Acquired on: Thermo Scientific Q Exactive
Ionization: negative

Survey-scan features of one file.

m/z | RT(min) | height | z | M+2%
96.939 | 18.02 | 4.8e4 | - | -
140.963 | 18.07 | 7.9e4 | - | -
154.940 | 18.07 | 5.3e4 | - | -
94.951 | 18.07 | 4.2e4 | - | -
279.997 | 18.08 | 4.7e4 | - | -
141.070 | 18.11 | 7.4e4 | - | -
355.978 | 18.12 | 8.8e4 | - | -
97.000 | 18.12 | 6.8e4 | - | -
154.941 | 18.17 | 4.6e4 | - | -
295.920 | 18.20 | 4.1e4 | - | -
96.999 | 18.21 | 6.1e4 | - | -
96.939 | 18.23 | 7.4e4 | - | -
77.015 | 18.23 | 4.9e4 | - | -
145.042 | 18.24 | 5.9e4 | - | -
96.939 | 18.30 | 7.4e4 | - | -
140.964 | 18.30 | 6.3e4 | - | -
154.940 | 18.30 | 4.7e4 | - | -
97.000 | 18.32 | 8.2e4 | - | -
141.070 | 18.32 | 6.8e4 | - | -
247.990 | 18.34 | 2.5e5 | - | -
140.963 | 18.35 | 6.2e4 | - | -
391.908 | 18.35 | 4.6e4 | - | -
173.957 | 18.37 | 4.2e4 | - | -
141.070 | 18.38 | 5.7e4 | - | -
97.000 | 18.39 | 8.4e4 | - | -
145.153 | 18.40 | 4.4e4 | - | -
141.070 | 18.42 | 6.3e4 | - | -
173.957 | 18.42 | 4.4e4 | - | -
214.131 | 18.43 | 4.8e4 | - | -
96.939 | 18.44 | 8.6e4 | - | -
145.042 | 18.44 | 4.2e4 | - | -
96.939 | 18.46 | 7.8e4 | - | -
173.957 | 18.47 | 4.3e4 | - | -
76.970 | 18.48 | 1.6e5 | - | -
315.927 | 18.49 | 5.2e4 | 1 | -
97.000 | 18.59 | 9.2e4 | - | -
141.070 | 18.59 | 5.8e4 | - | -
155.063 | 18.59 | 4.9e4 | - | -
97.000 | 18.64 | 8.8e4 | - | -
140.964 | 18.64 | 5.5e4 | - | -
154.941 | 18.64 | 4.9e4 | - | -
97.000 | 18.67 | 9.7e4 | - | -
76.970 | 18.71 | 1.7e5 | - | -
97.000 | 18.71 | 8.3e4 | - | -
155.064 | 18.71 | 4.3e4 | - | -
140.964 | 18.80 | 4.4e4 | - | -
154.941 | 18.80 | 4.2e4 | - | -
97.000 | 18.82 | 9.6e4 | - | -
141.071 | 18.82 | 5.2e4 | - | -
96.939 | 18.86 | 1.1e5 | - | -
96.960 | 18.86 | 4.1e4 | - | -
97.000 | 18.91 | 1.0e5 | - | -
155.063 | 18.91 | 5.0e4 | - | -
141.070 | 18.91 | 5.0e4 | - | -
77.015 | 18.93 | 4.4e4 | - | -
